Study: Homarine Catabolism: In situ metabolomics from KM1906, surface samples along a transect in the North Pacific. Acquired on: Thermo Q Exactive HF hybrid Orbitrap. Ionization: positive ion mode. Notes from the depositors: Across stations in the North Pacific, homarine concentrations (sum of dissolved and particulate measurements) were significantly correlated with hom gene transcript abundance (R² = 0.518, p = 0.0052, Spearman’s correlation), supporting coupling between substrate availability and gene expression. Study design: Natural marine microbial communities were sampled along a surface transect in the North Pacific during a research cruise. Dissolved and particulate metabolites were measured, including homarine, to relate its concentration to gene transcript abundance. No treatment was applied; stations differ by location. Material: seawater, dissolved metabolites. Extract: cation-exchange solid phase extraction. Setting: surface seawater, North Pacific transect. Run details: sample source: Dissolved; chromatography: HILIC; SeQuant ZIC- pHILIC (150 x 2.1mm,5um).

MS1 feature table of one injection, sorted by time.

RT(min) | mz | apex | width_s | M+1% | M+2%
2.89 | 106.066 | 3.1e4 | 13 | - | -
2.89 | 120.081 | 3.0e4 | 12 | - | -
2.89 | 150.128 | 2.5e4 | 37 | - | -
2.89 | 105.070 | 2.1e4 | 49 | - | -
2.89 | 126.055 | 1.5e4 | 23 | - | -
2.89 | 389.090 | 1.4e4 | 10 | - | -
2.90 | 85.052 | 4.5e4 | 15 | - | -
2.90 | 69.046 | 4.5e4 | 19 | - | -
2.90 | 84.056 | 4.5e4 | 9 | - | -
2.90 | 123.056 | 3.9e4 | 15 | - | -
2.90 | 110.072 | 3.4e4 | 19 | - | -
2.90 | 126.066 | 2.0e4 | 69 | - | -
2.90 | 199.054 | 1.9e4 | 47 | - | -
2.90 | 73.040 | 1.7e4 | 11 | - | -
2.90 | 363.088 | 1.5e4 | 6 | - | -
2.90 | 275.278 | 1.4e4 | 30 | - | -
2.92 | 111.067 | 2.6e4 | 63 | - | -
2.92 | 305.108 | 1.8e4 | 9 | - | -
2.92 | 134.097 | 1.8e4 | 40 | - | -
2.92 | 316.188 | 1.6e4 | 22 | - | -
2.92 | 121.040 | 1.5e4 | 7 | - | -
2.93 | 112.051 | 3.3e4 | 24 | - | -
2.93 | 203.139 | 2.1e4 | 47 | - | -
2.93 | 147.077 | 2.1e4 | 17 | - | -
2.93 | 97.051 | 1.9e4 | 11 | - | -
2.93 | 185.117 | 1.9e4 | 13 | - | -
2.93 | 108.045 | 1.6e4 | 13 | - | -
2.93 | 170.154 | 1.5e4 | 20 | - | -
2.93 | 121.051 | 1.4e4 | 5 | - | -
2.95 | 257.153 | 5.5e4 | 78 | - | -
2.95 | 250.051 | 3.8e4 | 58 | - | -
2.95 | 84.081 | 2.4e4 | 42 | - | -
2.95 | 246.243 | 2.2e4 | 36 | - | -
2.95 | 117.066 | 2.1e4 | 21 | - | -
2.95 | 70.041 | 2.0e4 | 13 | - | -
2.95 | 233.186 | 2.0e4 | 18 | - | -
2.95 | 168.139 | 1.5e4 | 9 | - | -
2.95 | 416.374 | 1.4e4 | 37 | - | -
2.95 | 456.884 | 1.4e4 | 20 | - | -
2.97 | 235.081 | 3.6e4 | 35 | - | -
2.97 | 322.911 | 2.1e4 | 60 | - | -
2.97 | 521.360 | 2.0e4 | 13 | - | -
2.97 | 133.064 | 1.7e4 | 20 | - | -
2.97 | 136.062 | 1.6e4 | 25 | - | -
2.97 | 104.037 | 1.6e4 | 33 | - | -
2.97 | 330.264 | 1.6e4 | 5 | - | -
2.97 | 198.113 | 1.5e4 | 58 | - | -
2.98 | 111.056 | 5.5e4 | 42 | - | -
2.98 | 179.064 | 2.3e4 | 66 | - | -
2.98 | 382.878 | 2.3e4 | 63 | - | -
2.98 | 169.097 | 2.1e4 | 8 | - | -
2.98 | 181.015 | 1.7e4 | 22 | - | -
2.98 | 356.280 | 1.6e4 | 16 | - | -
3.00 | 216.066 | 6.4e4 | 26 | - | -
3.00 | 261.121 | 6.0e4 | 136 | - | -
3.00 | 138.066 | 3.0e4 | 45 | - | -
3.00 | 154.123 | 1.7e4 | 10 | - | -
3.00 | 394.353 | 1.4e4 | 9 | - | -
3.01 | 185.165 | 2.8e4 | 15 | - | -
3.01 | 230.085 | 1.7e4 | 108 | - | -
3.01 | 383.115 | 1.6e4 | 11 | - | -
3.01 | 408.369 | 1.5e4 | 8 | - | -
3.01 | 280.046 | 1.4e4 | 12 | - | -
3.03 | 112.087 | 2.8e4 | 15 | - | -
3.03 | 191.013 | 2.1e4 | 20 | - | -
3.03 | 343.155 | 1.6e4 | 7 | - | -
3.04 | 153.058 | 2.5e4 | 18 | - | -
3.04 | 425.268 | 1.7e4 | 36 | - | -
3.04 | 168.123 | 1.5e4 | 19 | - | -
3.06 | 209.154 | 1.4e4 | 28 | - | -
3.07 | 273.254 | 1.9e4 | 153 | - | -
3.07 | 268.155 | 1.5e4 | 14 | - | -
3.07 | 213.094 | 1.4e4 | 40 | - | -
3.07 | 350.327 | 1.4e4 | 7 | - | -
3.09 | 297.042 | 2.4e4 | 5 | - | -
3.09 | 263.042 | 1.6e4 | 7 | - | -
3.09 | 261.144 | 1.6e4 | 21 | - | -
3.10 | 199.049 | 2.4e4 | 55 | - | -
3.10 | 173.081 | 1.7e4 | 11 | - | -
3.10 | 212.165 | 1.5e4 | 21 | - | -
3.10 | 150.092 | 1.4e4 | 17 | - | -
3.12 | 474.895 | 3.5e4 | 95 | - | -
3.12 | 191.128 | 1.8e4 | 21 | - | -
3.12 | 521.360 | 1.6e4 | 63 | - | -
3.14 | 255.076 | 1.7e4 | 18 | - | -
3.15 | 160.097 | 2.5e4 | 57 | - | -
3.15 | 334.311 | 2.1e4 | 18 | - | -
3.15 | 302.306 | 1.9e4 | 188 | - | -
3.15 | 230.065 | 1.5e4 | 9 | - | -
3.17 | 128.144 | 2.1e4 | 76 | - | -
3.17 | 304.176 | 1.7e4 | 67 | - | -
3.17 | 183.102 | 1.6e4 | 23 | - | -
3.17 | 264.160 | 1.5e4 | 13 | - | -
3.18 | 251.223 | 1.9e4 | 38 | - | -
3.18 | 173.129 | 1.8e4 | 32 | - | -
3.18 | 227.201 | 1.7e4 | 55 | - | -
3.18 | 117.066 | 1.6e4 | 15 | - | -
3.18 | 399.395 | 1.5e4 | 11 | - | -
3.18 | 381.385 | 1.5e4 | 16 | - | -
3.20 | 416.374 | 1.5e4 | 23 | - | -
3.20 | 127.112 | 1.4e4 | 12 | - | -
3.21 | 73.040 | 1.6e4 | 10 | - | -
3.23 | 356.280 | 1.7e4 | 20 | - | -
3.24 | 319.055 | 2.0e4 | 33 | - | -
3.24 | 202.144 | 1.7e4 | 80 | - | -
3.24 | 256.059 | 1.6e4 | 34 | - | -
3.24 | 193.095 | 1.6e4 | 18 | - | -
3.24 | 93.071 | 1.6e4 | 7 | - | -
3.24 | 197.129 | 1.4e4 | 25 | - | -
3.26 | 183.150 | 1.6e4 | 22 | - | -
3.26 | 234.918 | 1.5e4 | 40 | - | -
3.28 | 84.058 | 3.0e4 | 87 | - | -
3.28 | 437.346 | 1.5e4 | 31 | - | -
3.28 | 359.206 | 1.4e4 | 7 | - | -
3.29 | 114.105 | 2.3e4 | 125 | - | -
3.31 | 71.050 | 1.9e4 | 14 | - | -
3.31 | 184.038 | 1.5e4 | 7 | - | -
3.32 | 288.254 | 1.6e4 | 54 | - | -
3.34 | 261.144 | 1.5e4 | 47 | - | -
3.35 | 109.065 | 1.7e4 | 16 | - | -
3.35 | 217.159 | 1.6e4 | 7 | - | -
3.35 | 142.997 | 1.5e4 | 7 | - | -
3.35 | 334.311 | 1.4e4 | 48 | - | -
3.35 | 154.123 | 1.4e4 | 15 | - | -
3.37 | 139.076 | 1.5e4 | 35 | - | -
3.38 | 114.067 | 1.6e4 | 8 | - | -
3.38 | 162.985 | 1.5e4 | 15 | - | -
3.38 | 355.935 | 1.4e4 | 22 | - | -
3.40 | 113.071 | 2.8e4 | 49 | - | -
3.40 | 126.075 | 1.7e4 | 74 | - | -
3.42 | 143.107 | 1.5e4 | 13 | - | -
3.43 | 243.055 | 2.0e4 | 100 | - | -
3.43 | 128.082 | 1.5e4 | 16 | - | -
3.43 | 381.385 | 1.4e4 | 6 | - | -
3.45 | 278.904 | 2.7e4 | 34 | - | -
3.45 | 95.019 | 1.8e4 | 51 | - | -
3.45 | 140.011 | 1.5e4 | 63 | - | -
3.45 | 262.238 | 1.5e4 | 35 | - | -
3.45 | 246.243 | 1.4e4 | 18 | - | -
3.46 | 150.113 | 2.5e4 | 31 | - | -
3.46 | 343.155 | 1.6e4 | 17 | - | -
3.46 | 230.175 | 1.5e4 | 8 | - | -
3.48 | 140.034 | 2.1e4 | 19 | - | -
3.48 | 383.115 | 1.6e4 | 35 | - | -
3.48 | 394.353 | 1.6e4 | 34 | - | -
3.49 | 382.131 | 1.7e4 | 89 | - | -
3.49 | 460.270 | 1.4e4 | 26 | - | -
3.51 | 168.946 | 1.9e4 | 32 | - | -
3.52 | 130.006 | 2.0e4 | 22 | - | -
3.52 | 284.295 | 1.8e4 | 128 | - | -
3.52 | 126.055 | 1.7e4 | 28 | - | -
3.52 | 121.102 | 1.5e4 | 14 | - | -
3.52 | 170.154 | 1.5e4 | 31 | - | -
3.54 | 88.022 | 1.5e4 | 35 | - | -
3.54 | 239.129 | 1.5e4 | 14 | - | -
3.56 | 111.045 | 1.6e4 | 9 | - | -
3.57 | 153.077 | 1.8e4 | 56 | - | -
3.60 | 709.516 | 1.8e4 | 58 | - | -
3.62 | 216.096 | 3.6e4 | 18 | - | -
3.63 | 72.045 | 1.6e4 | 27 | - | -
3.65 | 428.276 | 1.6e4 | 107 | - | -
3.65 | 366.374 | 1.6e4 | 8 | - | -
3.67 | 411.110 | 1.7e4 | 20 | - | -
3.67 | 168.123 | 1.7e4 | 27 | - | -
3.67 | 213.094 | 1.5e4 | 23 | - | -
3.68 | 127.051 | 2.9e4 | 20 | - | -
3.68 | 416.374 | 1.6e4 | 20 | - | -
3.70 | 189.149 | 1.7e4 | 88 | - | -
3.70 | 288.113 | 1.6e4 | 56 | - | -
3.70 | 143.107 | 1.6e4 | 35 | - | -
3.70 | 181.015 | 1.4e4 | 13 | - | -
3.70 | 214.984 | 1.4e4 | 69 | - | -
3.71 | 99.068 | 1.9e4 | 28 | - | -
3.71 | 185.154 | 1.5e4 | 33 | - | -
3.74 | 139.050 | 2.6e4 | 37 | - | -
3.74 | 136.076 | 1.8e4 | 93 | - | -
3.74 | 366.052 | 1.7e4 | 22 | - | -
3.74 | 318.301 | 1.7e4 | 146 | - | -
3.76 | 150.092 | 1.5e4 | 38 | - | -
3.76 | 173.071 | 1.4e4 | 19 | - | -
3.78 | 159.999 | 5.2e4 | 21 | - | -
3.78 | 121.040 | 2.4e4 | 31 | - | -
3.78 | 140.082 | 1.7e4 | 65 | - | -
3.78 | 330.264 | 1.4e4 | 7 | - | -
3.78 | 241.004 | 1.4e4 | 47 | - | -
3.81 | 84.058 | 2.8e4 | 67 | - | -
3.81 | 202.032 | 1.9e4 | 10 | - | -
3.81 | 145.097 | 1.6e4 | 41 | - | -
3.82 | 318.028 | 3.7e4 | 69 | - | -
3.82 | 278.212 | 2.1e4 | 63 | - | -
3.84 | 473.898 | 1.4e4 | 10 | - | -
3.84 | 88.022 | 1.4e4 | 50 | - | -
3.85 | 230.248 | 6.4e4 | 219 | - | -
3.85 | 117.042 | 2.4e4 | 8 | - | -
3.85 | 297.042 | 2.1e4 | 13 | - | -
3.85 | 432.239 | 1.8e4 | 66 | - | -
3.87 | 133.064 | 1.4e4 | 20 | - | -
3.88 | 371.328 | 1.5e4 | 17 | - | -
3.88 | 164.971 | 1.4e4 | 23 | - | -
3.90 | 105.070 | 2.1e4 | 7 | - | -
3.90 | 100.040 | 1.5e4 | 87 | - | -
3.91 | 182.118 | 2.4e4 | 19 | - | -
3.91 | 340.349 | 1.6e4 | 76 | - | -
3.93 | 110.061 | 6.5e4 | 32 | - | -
3.93 | 193.095 | 2.1e4 | 105 | - | -
3.93 | 460.270 | 1.6e4 | 13 | - | -
3.93 | 148.040 | 1.5e4 | 32 | - | -
3.95 | 115.087 | 2.5e4 | 42 | - | -
3.95 | 158.081 | 1.7e4 | 75 | - | -
3.96 | 146.081 | 3.0e4 | 30 | - | -
3.96 | 65.027 | 1.7e4 | 22 | - | -
3.96 | 319.055 | 1.5e4 | 15 | - | -
3.96 | 133.064 | 1.4e4 | 6 | - | -
3.98 | 316.285 | 1.8e4 | 66 | - | -
3.98 | 150.128 | 1.5e4 | 7 | - | -
3.99 | 383.115 | 1.7e4 | 22 | - | -
3.99 | 202.217 | 1.6e4 | 34 | - | -
3.99 | 85.052 | 1.5e4 | 16 | - | -
3.99 | 183.102 | 1.5e4 | 19 | - | -
4.01 | 338.057 | 3.3e4 | 13 | - | -
4.01 | 144.081 | 1.7e4 | 77 | - | -
4.01 | 97.992 | 1.7e4 | 112 | - | -
4.01 | 200.968 | 1.6e4 | 64 | - | -
4.01 | 183.150 | 1.5e4 | 73 | - | -
4.01 | 208.181 | 1.5e4 | 25 | - | -
4.02 | 226.211 | 1.7e4 | 20 | - | -
4.02 | 350.327 | 1.4e4 | 46 | - | -
4.04 | 173.129 | 1.5e4 | 14 | - | -
4.05 | 127.076 | 1.6e4 | 81 | - | -
4.07 | 166.087 | 1.4e4 | 82 | - | -
4.09 | 396.917 | 3.5e4 | 98 | - | -
4.09 | 256.059 | 2.1e4 | 50 | - | -
4.09 | 140.046 | 1.6e4 | 24 | - | -
4.09 | 537.167 | 1.5e4 | 13 | - | -
4.09 | 134.097 | 1.5e4 | 25 | - | -
4.10 | 117.066 | 1.6e4 | 32 | - | -
4.12 | 71.050 | 1.9e4 | 7 | - | -
4.15 | 227.331 | 1.7e4 | 54 | - | -
4.15 | 191.128 | 1.5e4 | 17 | - | -
4.16 | 197.129 | 1.5e4 | 12 | - | -
4.18 | 262.238 | 1.5e4 | 25 | - | -
4.19 | 214.984 | 1.4e4 | 21 | - | -
4.21 | 416.374 | 1.6e4 | 10 | - | -
4.24 | 119.086 | 1.5e4 | 21 | - | -
4.24 | 367.333 | 1.4e4 | 16 | - | -
4.26 | 170.154 | 2.0e4 | 93 | - | -
4.26 | 102.067 | 1.6e4 | 33 | - | -
4.26 | 106.066 | 1.6e4 | 18 | - | -
4.27 | 218.073 | 2.8e4 | 37 | - | -
4.27 | 126.075 | 1.7e4 | 19 | - | -
4.29 | 196.091 | 2.7e4 | 34 | - | -
4.29 | 183.102 | 1.6e4 | 31 | - | -
4.30 | 154.123 | 1.6e4 | 15 | - | -
4.30 | 143.054 | 1.5e4 | 17 | - | -
4.30 | 230.065 | 1.5e4 | 7 | - | -
4.32 | 316.189 | 1.6e4 | 54 | - | -
4.32 | 275.278 | 1.6e4 | 102 | - | -
4.35 | 150.085 | 2.5e4 | 35 | - | -
4.35 | 109.065 | 1.5e4 | 54 | - | -
4.35 | 198.113 | 1.5e4 | 6 | - | -
4.35 | 432.239 | 1.5e4 | 16 | - | -
4.37 | 168.946 | 2.0e4 | 36 | - | -
4.37 | 212.165 | 1.4e4 | 50 | - | -
4.38 | 89.060 | 2.0e4 | 63 | - | -
4.38 | 153.128 | 1.7e4 | 16 | - | -
4.38 | 408.369 | 1.5e4 | 29 | - | -
4.38 | 399.395 | 1.5e4 | 16 | - | -
4.38 | 262.238 | 1.4e4 | 9 | - | -
4.40 | 217.159 | 1.4e4 | 15 | - | -
4.41 | 93.041 | 5.2e4 | 96 | - | -
4.43 | 227.201 | 1.8e4 | 76 | - | -
4.43 | 202.144 | 1.6e4 | 22 | - | -
4.43 | 185.154 | 1.6e4 | 24 | - | -
4.43 | 258.280 | 1.6e4 | 64 | - | -
4.43 | 183.169 | 1.4e4 | 15 | - | -
4.44 | 405.136 | 4.4e4 | 32 | - | -
4.44 | 339.088 | 2.4e4 | 65 | - | -
4.44 | 157.123 | 1.6e4 | 15 | - | -
4.44 | 173.129 | 1.6e4 | 37 | - | -
4.44 | 200.201 | 1.5e4 | 12 | - | -
4.46 | 304.249 | 2.2e4 | 147 | - | -
4.46 | 194.998 | 1.6e4 | 54 | - | -
4.46 | 447.348 | 1.5e4 | 62 | - | -
4.48 | 141.114 | 5.2e4 | 14 | - | -
4.48 | 181.015 | 1.7e4 | 42 | - | -
4.48 | 264.160 | 1.5e4 | 30 | - | -
4.49 | 230.175 | 1.5e4 | 58 | - | -
4.51 | 356.280 | 1.8e4 | 78 | - | -
4.51 | 198.149 | 1.8e4 | 115 | - | -
4.52 | 211.170 | 1.5e4 | 7 | - | -
4.52 | 381.384 | 1.5e4 | 23 | - | -
4.52 | 537.167 | 1.5e4 | 15 | - | -
4.52 | 230.085 | 1.4e4 | 19 | - | -
4.54 | 208.170 | 2.1e4 | 132 | - | -
4.54 | 210.029 | 1.7e4 | 13 | - | -
4.54 | 170.118 | 1.5e4 | 25 | - | -
4.55 | 104.108 | 1.7e4 | 84 | - | -
4.55 | 157.097 | 1.5e4 | 7 | - | -
4.57 | 355.935 | 1.6e4 | 57 | - | -
4.57 | 63.064 | 1.6e4 | 23 | - | -
4.57 | 234.918 | 1.5e4 | 30 | - | -
4.57 | 139.076 | 1.4e4 | 50 | - | -
4.58 | 180.982 | 1.5e4 | 48 | - | -
4.60 | 80.949 | 1.6e4 | 13 | - | -
4.60 | 246.134 | 1.5e4 | 12 | - | -
4.63 | 130.109 | 1.7e4 | 21 | - | -
4.63 | 460.270 | 1.7e4 | 31 | - | -
4.63 | 316.189 | 1.6e4 | 19 | - | -
4.65 | 278.904 | 2.9e4 | 49 | - | -
4.65 | 140.071 | 1.6e4 | 36 | - | -
4.65 | 356.881 | 1.6e4 | 24 | - | -
4.66 | 314.148 | 2.2e4 | 7 | - | -
4.66 | 168.123 | 1.7e4 | 19 | - | -
4.66 | 160.097 | 1.5e4 | 45 | - | -
4.68 | 212.033 | 2.4e4 | 7 | - | -
4.68 | 225.135 | 2.1e4 | 162 | - | -
4.68 | 273.976 | 2.0e4 | 33 | - | -
4.68 | 109.065 | 1.9e4 | 22 | - | -
4.68 | 186.149 | 1.9e4 | 77 | - | -
4.68 | 261.144 | 1.5e4 | 18 | - | -
4.69 | 227.328 | 2.0e4 | 65 | - | -
4.69 | 275.176 | 2.0e4 | 44 | - | -
4.71 | 200.128 | 3.3e4 | 54 | - | -
4.71 | 131.163 | 2.2e4 | 68 | - | -
4.72 | 163.050 | 2.5e4 | 40 | - | -
4.74 | 316.285 | 1.8e4 | 29 | - | -
4.74 | 482.406 | 1.6e4 | 60 | - | -
4.74 | 111.081 | 1.6e4 | 30 | - | -
4.77 | 214.984 | 1.5e4 | 32 | - | -
4.80 | 122.060 | 1.7e4 | 24 | - | -
4.82 | 239.128 | 2.1e4 | 29 | - | -
4.82 | 394.353 | 1.8e4 | 78 | - | -
4.82 | 416.374 | 1.6e4 | 31 | - | -
4.83 | 97.042 | 1.5e4 | 30 | - | -
4.86 | 126.128 | 1.8e4 | 23 | - | -
4.86 | 211.097 | 1.4e4 | 10 | - | -
4.88 | 136.062 | 4.6e4 | 32 | - | -
4.90 | 288.254 | 1.6e4 | 16 | - | -
4.90 | 162.985 | 1.5e4 | 11 | - | -
4.94 | 258.280 | 1.6e4 | 18 | - | -
4.94 | 198.113 | 1.5e4 | 14 | - | -
4.96 | 420.333 | 3.6e4 | 233 | - | -
4.96 | 304.176 | 1.6e4 | 54 | - | -
4.96 | 197.129 | 1.4e4 | 7 | - | -
4.96 | 220.170 | 1.4e4 | 14 | - | -
4.97 | 128.144 | 2.1e4 | 32 | - | -
4.97 | 227.325 | 1.4e4 | 6 | - | -
5.00 | 475.298 | 2.1e4 | 68 | - | -
5.02 | 300.998 | 3.5e4 | 26 | - | -
5.02 | 142.004 | 1.9e4 | 78 | - | -
5.02 | 144.077 | 1.5e4 | 25 | - | -
5.02 | 409.052 | 1.4e4 | 17 | - | -
5.04 | 192.945 | 6.1e4 | 30 | - | -
5.04 | 277.923 | 4.5e4 | 31 | - | -
5.04 | 194.959 | 2.0e4 | 15 | - | -
5.04 | 110.061 | 1.9e4 | 44 | - | -
5.04 | 234.134 | 1.6e4 | 40 | - | -
5.04 | 450.185 | 1.6e4 | 17 | - | -
5.04 | 240.233 | 1.5e4 | 20 | - | -
5.04 | 183.169 | 1.5e4 | 24 | - | -
5.04 | 415.212 | 1.5e4 | 10 | - | -
5.05 | 312.230 | 3.7e4 | 28 | - | -
5.05 | 216.021 | 3.1e4 | 23 | - | -
5.05 | 154.119 | 2.8e4 | 16 | - | -
5.05 | 427.109 | 2.1e4 | 32 | - | -
5.05 | 139.076 | 1.4e4 | 18 | - | -
5.07 | 104.037 | 1.8e4 | 84 | - | -
5.07 | 226.211 | 1.7e4 | 30 | - | -
5.07 | 133.064 | 1.6e4 | 32 | - | -
5.07 | 140.011 | 1.5e4 | 25 | - | -
5.07 | 88.022 | 1.5e4 | 26 | - | -
5.07 | 213.114 | 1.5e4 | 7 | - | -
5.08 | 131.043 | 3.6e4 | 26 | - | -
5.08 | 456.884 | 2.0e4 | 22 | - | -
5.08 | 198.149 | 1.6e4 | 15 | - | -
5.08 | 168.123 | 1.5e4 | 11 | - | -
5.10 | 117.066 | 2.6e4 | 41 | - | -
5.10 | 278.203 | 1.4e4 | 28 | - | -
5.10 | 663.455 | 1.4e4 | 12 | - | -
5.11 | 123.941 | 2.0e4 | 26 | - | -
5.11 | 189.149 | 1.8e4 | 22 | - | -
5.11 | 185.117 | 1.7e4 | 26 | - | -
5.11 | 489.011 | 1.5e4 | 28 | - | -
5.13 | 150.027 | 2.5e4 | 58 | - | -
5.13 | 230.065 | 1.5e4 | 27 | - | -
5.14 | 285.201 | 5.0e4 | 45 | - | -
5.14 | 404.033 | 3.2e4 | 33 | - | -
5.14 | 262.144 | 2.6e4 | 36 | - | -
5.14 | 362.900 | 2.5e4 | 26 | - | -
5.14 | 199.049 | 1.7e4 | 110 | - | -
5.14 | 196.957 | 1.7e4 | 25 | - | -
5.16 | 552.872 | 2.0e4 | 73 | - | -
5.16 | 358.234 | 2.0e4 | 26 | - | -
5.16 | 141.091 | 1.6e4 | 13 | - | -
5.16 | 570.844 | 1.6e4 | 13 | - | -
5.18 | 399.891 | 1.8e4 | 5 | - | -
5.18 | 100.040 | 1.8e4 | 34 | - | -
5.18 | 208.181 | 1.8e4 | 55 | - | -
5.18 | 437.346 | 1.7e4 | 10 | - | -
5.18 | 227.325 | 1.5e4 | 5 | - | -
